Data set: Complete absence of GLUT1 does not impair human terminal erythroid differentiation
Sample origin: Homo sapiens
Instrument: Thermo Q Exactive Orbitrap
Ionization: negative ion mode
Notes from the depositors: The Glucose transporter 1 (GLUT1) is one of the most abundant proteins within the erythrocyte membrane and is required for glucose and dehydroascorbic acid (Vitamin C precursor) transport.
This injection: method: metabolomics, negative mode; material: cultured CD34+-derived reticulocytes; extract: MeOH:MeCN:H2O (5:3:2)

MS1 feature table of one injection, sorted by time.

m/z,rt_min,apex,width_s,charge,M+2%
150.0006,1.90,3.0e4,2,-,-
449.1293,1.90,2.9e4,6,1,-
325.1655,1.90,2.4e4,2,-,-
315.0987,1.90,2.0e4,3,-,-
383.0085,1.90,1.9e4,12,-,-
238.9123,1.90,1.3e4,4,-,-
371.2258,1.90,1.0e4,10,-,-
241.2168,1.90,9.2e3,14,-,-
329.1968,1.90,9.0e3,2,-,-
118.9313,1.90,8.8e3,16,-,-
173.0809,1.90,8.6e3,16,-,-
316.8899,1.90,7.5e3,3,-,-
448.1343,1.90,7.0e3,6,-,-
815.5539,1.90,6.3e3,5,-,-
177.0910,1.91,7.6e4,2,-,-
183.0117,1.91,4.8e4,4,-,-
395.1298,1.91,4.4e4,2,-,-
281.1757,1.91,4.0e4,3,-,-
621.3045,1.91,3.3e4,2,-,-
409.0973,1.91,3.2e4,2,-,-
383.0444,1.91,2.4e4,2,-,-
394.1501,1.91,1.9e4,2,-,-
391.1760,1.91,1.4e4,2,-,-
123.9006,1.91,9.3e3,10,-,-
85.0279,1.91,7.0e3,3,-,-
271.1914,1.91,6.7e3,5,-,-
255.1963,1.91,5.8e3,6,-,-
597.3048,1.91,2.2e4,2,-,-
319.1948,1.91,1.3e4,2,-,-
215.1283,1.91,1.0e4,3,-,-
199.1331,1.92,6.5e4,3,-,-
215.1646,1.92,6.3e4,3,-,-
464.3142,1.92,4.3e4,6,1,-
533.2886,1.92,3.9e4,2,1,-
207.1053,1.92,3.8e4,9,-,-
337.1843,1.92,3.8e4,2,-,-
673.1866,1.92,3.5e4,2,1,-
305.2153,1.92,2.9e4,2,-,-
329.2880,1.92,2.1e4,8,-,-
568.3621,1.92,1.8e4,14,-,-
649.1420,1.92,1.6e4,2,-,-
775.2732,1.92,1.6e4,2,-,-
746.5542,1.92,1.3e4,10,-,-
255.1598,1.92,1.3e4,6,-,-
339.2357,1.92,9.4e3,6,-,-
425.1096,1.93,7.6e4,2,-,-
152.0341,1.93,7.3e4,2,-,-
277.1443,1.93,5.4e4,2,-,-
235.1335,1.93,4.9e4,2,-,-
216.8531,1.93,4.6e4,6,-,-
409.1455,1.93,3.8e4,2,-,-
243.1598,1.93,3.7e4,2,-,-
383.1429,1.93,3.1e4,2,-,-
165.0546,1.93,2.3e4,2,-,-
117.0179,1.93,1.1e4,13,-,-
217.8532,1.93,1.0e4,3,-,-
582.3773,1.93,7.1e3,3,-,-
253.2169,1.93,6.9e3,12,-,-
265.1806,1.94,7.5e4,2,-,-
509.2881,1.94,7.5e4,2,-,-
161.9124,1.94,4.6e4,8,-,-
323.1898,1.94,4.5e4,2,-,-
407.1872,1.94,4.2e4,3,1,-
257.1756,1.94,3.1e4,2,-,-
251.1648,1.94,9.8e3,3,-,-
303.1999,1.94,5.6e4,2,-,-
367.2158,1.94,4.7e4,2,-,-
287.1288,1.94,4.5e4,2,-,-
529.3048,1.94,4.0e4,1,-,-
253.1442,1.94,3.0e4,2,-,-
641.3505,1.94,1.0e4,3,-,-
375.1788,1.95,6.5e4,2,1,-
439.1248,1.95,4.2e4,1,-,-
655.3647,1.95,3.5e4,1,-,-
411.2402,1.95,2.9e4,2,-,-
394.1265,1.95,2.7e4,2,-,-
353.1318,1.95,2.6e4,2,-,-
367.1083,1.95,2.6e4,1,-,-
71.0122,1.95,2.6e4,2,-,-
619.3678,1.95,2.3e4,2,-,-
391.1526,1.95,2.2e4,2,-,-
350.2102,1.95,1.9e4,3,-,-
482.2543,1.95,1.8e4,4,2,-
423.1616,1.95,1.3e4,2,-,-
819.4957,1.95,1.0e4,4,-,-
351.1341,1.96,7.6e4,2,-,-
372.1659,1.96,4.3e4,2,-,-
677.3582,1.96,3.4e4,2,-,-
701.4475,1.96,3.3e4,2,1,-
192.1145,1.96,3.0e4,2,-,-
155.1065,1.96,2.9e4,6,-,-
205.1230,1.96,2.8e4,2,-,-
638.3306,1.96,2.8e4,2,-,-
99.9242,1.96,2.3e4,14,-,-
343.2127,1.96,2.1e4,2,-,-
99.0072,1.96,1.9e4,2,-,-
231.1750,1.96,1.6e4,2,-,-
367.2307,1.96,1.5e4,1,-,-
719.5343,1.96,1.3e4,9,-,-
768.5476,1.96,1.3e4,9,-,-
818.5538,1.96,9.5e3,8,-,-
734.3877,1.96,8.5e3,2,-,-
353.2154,1.96,3.8e4,3,-,-
353.1556,1.96,3.7e4,2,-,-
345.1468,1.96,3.3e4,2,-,-
409.0958,1.96,3.1e4,2,-,-
377.1574,1.96,3.1e4,2,-,-
678.3616,1.96,2.6e4,2,-,-
401.3018,1.96,2.6e4,2,-,-
417.2102,1.96,2.5e4,2,-,-
609.2400,1.96,1.8e4,2,-,-
373.0450,1.96,1.6e4,4,-,-
821.5660,1.96,1.5e4,8,-,-
347.1439,1.96,1.2e4,2,-,-
445.2956,1.96,1.1e4,2,-,-
925.5185,1.96,9.3e3,4,-,-
844.5571,1.96,9.0e3,4,-,-
833.6100,1.96,8.9e3,8,-,-
572.3377,1.96,8.2e3,2,-,-
827.5638,1.97,6.8e4,9,-,-
351.2200,1.97,3.8e4,2,-,-
351.0343,1.97,3.1e4,2,-,-
790.5955,1.97,2.8e4,8,1,-
608.3205,1.97,2.7e4,2,-,-
764.5550,1.97,2.5e4,8,-,-
816.5345,1.97,1.7e4,9,-,-
838.5971,1.97,1.5e4,7,-,-
353.0312,1.97,1.4e4,2,-,-
538.3144,1.97,1.3e4,2,-,-
363.1848,1.97,1.2e4,7,-,-
738.5404,1.97,1.1e4,4,-,-
195.1018,1.97,1.1e4,2,-,-
776.5995,1.97,1.1e4,10,-,-
817.5789,1.97,9.5e3,7,-,-
759.5659,1.97,8.9e3,12,-,-
694.4667,1.97,8.4e3,9,-,-
845.5647,1.97,7.9e3,3,-,-
807.5873,1.97,7.3e3,7,-,-
134.8637,1.97,6.6e3,9,-,-
469.2833,1.98,7.6e4,2,1,-
748.5689,1.98,7.4e4,9,-,-
215.0507,1.98,6.8e4,2,1,-
305.0669,1.98,6.0e4,2,-,-
315.0578,1.98,5.8e4,2,-,-
160.9343,1.98,4.9e4,5,-,-
513.3092,1.98,3.1e4,2,-,-
471.2625,1.98,1.6e4,9,-,-
341.0436,1.98,1.4e4,2,-,-
159.9379,1.98,1.3e4,7,-,-
773.5815,1.98,1.2e4,9,-,-
235.1699,1.98,1.0e4,3,-,-
666.0598,1.98,7.1e4,2,1,-
267.1139,1.98,5.5e4,2,1,-
229.1804,1.98,3.5e4,3,-,-
295.1549,1.98,2.4e4,2,-,-
311.1173,1.98,1.9e4,12,-,-
283.1103,1.98,1.1e4,2,-,-
364.2494,1.99,2.8e4,2,-,-
479.2836,1.99,2.2e4,2,-,-
211.0944,2.00,5.5e4,2,-,-
449.3123,2.00,3.5e4,2,-,-
193.0861,2.00,3.3e4,2,-,-
277.1443,2.00,3.1e4,2,-,-
299.1859,2.00,2.9e4,2,-,-
551.3799,2.00,2.6e4,2,-,-
650.3675,2.00,2.1e4,3,-,-
437.2673,2.00,1.8e4,3,-,-
291.0694,2.00,1.6e4,2,-,-
309.2056,2.00,1.6e4,2,-,-
227.0684,2.00,1.2e4,2,-,-
219.1749,2.00,6.4e4,2,-,-
193.1588,2.00,6.3e4,2,-,-
213.0550,2.00,5.1e4,2,-,-
840.5737,2.00,4.7e4,7,1,27
275.0361,2.00,4.3e4,1,-,-
832.5114,2.00,3.8e4,7,-,-
281.1754,2.00,3.4e4,2,-,-
91.0197,2.00,3.3e4,3,-,-
271.1910,2.00,3.2e4,1,-,-
207.1384,2.00,2.7e4,2,-,-
251.1647,2.00,2.3e4,3,-,-
299.0263,2.00,2.2e4,3,-,-
379.2161,2.00,2.1e4,1,-,-
150.0080,2.00,2.0e4,2,-,-
315.0754,2.00,1.6e4,1,-,-
267.1601,2.00,1.5e4,2,-,-
277.0334,2.00,1.4e4,1,-,-
722.5125,2.00,1.4e4,9,-,-
284.2674,2.00,1.1e4,8,-,-
817.5370,2.00,9.6e3,3,-,-
764.5841,2.00,9.0e3,8,-,-
122.0232,2.00,8.1e3,2,-,-
307.1548,2.01,5.9e4,2,1,-
249.1858,2.01,4.7e4,2,-,-
289.1442,2.01,3.2e4,1,-,-
745.5505,2.01,3.0e4,11,-,-
74.9881,2.01,2.8e4,2,-,-
554.3460,2.01,2.5e4,3,1,-
283.1913,2.01,1.8e4,5,-,-
92.0202,2.01,1.6e4,2,-,-
